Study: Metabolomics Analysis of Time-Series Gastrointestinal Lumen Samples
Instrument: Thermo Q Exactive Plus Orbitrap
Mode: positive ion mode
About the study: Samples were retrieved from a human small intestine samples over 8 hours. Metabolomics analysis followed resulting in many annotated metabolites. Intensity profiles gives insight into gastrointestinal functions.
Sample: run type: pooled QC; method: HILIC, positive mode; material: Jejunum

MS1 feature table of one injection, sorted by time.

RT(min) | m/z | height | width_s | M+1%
10.06 | 400.161 | 4.2e5 | 2 | -
10.06 | 214.029 | 3.7e5 | 3 | -
10.06 | 388.182 | 2.5e5 | 2 | -
10.07 | 88.112 | 6.0e5 | 4 | -
10.08 | 118.065 | 2.3e6 | 8 | -
10.08 | 111.092 | 2.1e6 | 5 | -
10.08 | 139.123 | 1.4e6 | 8 | -
10.08 | 75.100 | 1.1e6 | 3 | -
10.08 | 77.039 | 1.8e6 | 6 | -
10.08 | 291.156 | 2.8e5 | 2 | -
10.09 | 85.029 | 2.5e5 | 3 | -
10.10 | 689.213 | 4.4e5 | 3 | 47
10.10 | 684.258 | 5.5e5 | 4 | 23
10.12 | 169.046 | 1.0e6 | 4 | 10
10.12 | 152.036 | 9.8e5 | 4 | 10
10.12 | 129.020 | 7.4e5 | 5 | 6
10.12 | 265.016 | 5.1e5 | 4 | 29
10.12 | 242.000 | 4.7e5 | 4 | 22
10.12 | 82.537 | 4.6e5 | 3 | -
10.12 | 82.014 | 2.2e5 | 4 | -
10.13 | 111.010 | 9.7e5 | 4 | -
10.13 | 146.030 | 3.7e5 | 5 | -
10.14 | 84.960 | 2.6e5 | 7 | -
10.15 | 111.092 | 1.9e6 | 10 | -
10.15 | 122.097 | 7.7e5 | 17 | -
10.16 | 139.123 | 1.3e6 | 11 | -
10.17 | 214.102 | 1.2e6 | 21 | -
10.18 | 60.045 | 7.3e5 | 11 | -
10.18 | 214.147 | 7.1e5 | 35 | -
10.21 | 110.009 | 2.2e6 | 6 | -
10.21 | 75.100 | 1.1e6 | 2 | -
10.21 | 95.049 | 7.2e5 | 18 | -
10.21 | 214.035 | 6.6e5 | 4 | -
10.23 | 77.039 | 2.0e6 | 8 | -
10.24 | 118.087 | 2.6e6 | 8 | -
10.24 | 102.128 | 2.2e6 | 13 | -
10.24 | 117.139 | 3.0e5 | 76 | -
10.26 | 214.150 | 6.7e5 | 6 | -
10.26 | 142.004 | 2.3e5 | 28 | -
10.26 | 61.040 | 3.4e5 | 36 | -
10.28 | 118.065 | 2.2e6 | 18 | -
10.28 | 100.112 | 4.6e5 | 5 | -
10.30 | 77.039 | 1.9e6 | 3 | 10
10.31 | 111.092 | 1.8e6 | 3 | -
10.31 | 88.112 | 6.7e5 | 9 | -
10.31 | 471.220 | 6.6e5 | 3 | 20
10.31 | 214.150 | 6.2e5 | 2 | -
10.31 | 60.045 | 6.1e5 | 4 | -
10.32 | 214.068 | 2.2e5 | 10 | -
10.33 | 214.081 | 1.5e6 | 18 | -
10.33 | 75.100 | 1.3e6 | 4 | -
10.34 | 84.960 | 6.1e5 | 12 | -
10.36 | 122.097 | 7.8e5 | 2 | -
10.36 | 95.049 | 7.4e5 | 4 | -
10.36 | 214.113 | 2.2e5 | 8 | -
10.37 | 111.092 | 1.7e6 | 13 | -
10.38 | 84.960 | 7.8e5 | 2 | -
10.40 | 88.076 | 2.6e6 | 2 | -
10.40 | 118.087 | 2.3e6 | 3 | -
10.40 | 139.123 | 1.2e6 | 7 | 10
10.40 | 84.960 | 1.1e6 | 1 | -
10.41 | 125.987 | 1.5e6 | 4 | -
10.41 | 122.097 | 7.1e5 | 9 | -
10.41 | 60.045 | 6.8e5 | 2 | -
10.46 | 143.997 | 1.6e6 | 17 | 3
10.46 | 255.945 | 4.7e5 | 13 | -
10.46 | 145.170 | 3.8e5 | 40 | -
10.46 | 185.024 | 3.4e5 | 17 | -
10.46 | 273.955 | 3.0e5 | 13 | -
10.47 | 102.128 | 2.2e6 | 7 | -
10.47 | 88.112 | 6.5e5 | 5 | 4
10.47 | 214.918 | 6.1e5 | 14 | -
10.47 | 102.970 | 2.3e5 | 17 | -
10.47 | 99.531 | 2.2e5 | 8 | -
10.48 | 60.045 | 7.4e5 | 8 | -
10.49 | 232.929 | 4.2e5 | 15 | -
10.49 | 126.990 | 2.6e5 | 12 | -
10.50 | 214.145 | 6.6e5 | 6 | -
10.50 | 83.061 | 5.5e5 | 40 | -
10.50 | 101.079 | 5.0e5 | 51 | -
10.52 | 77.039 | 2.0e6 | 15 | -
10.52 | 139.123 | 1.3e6 | 7 | -
10.52 | 95.049 | 8.7e5 | 17 | -
10.52 | 282.906 | 2.4e5 | 18 | -
10.54 | 163.133 | 1.1e6 | 165 | -
10.54 | 88.112 | 6.7e5 | 8 | -
10.55 | 118.065 | 2.0e6 | 8 | -
10.55 | 111.092 | 1.7e6 | 4 | -
10.55 | 116.107 | 7.6e5 | 7 | -
10.58 | 214.032 | 7.4e5 | 29 | -
10.59 | 77.039 | 2.0e6 | 7 | -
10.59 | 214.035 | 6.6e5 | 8 | -
10.61 | 118.087 | 2.5e6 | 7 | -
10.61 | 139.123 | 1.2e6 | 11 | -
10.61 | 100.112 | 4.7e5 | 10 | -
10.62 | 141.959 | 9.9e5 | 17 | -
10.66 | 118.065 | 2.1e6 | 7 | -
10.66 | 60.045 | 8.5e5 | 10 | -
10.69 | 122.097 | 8.0e5 | 10 | -
10.69 | 214.151 | 4.1e5 | 5 | -
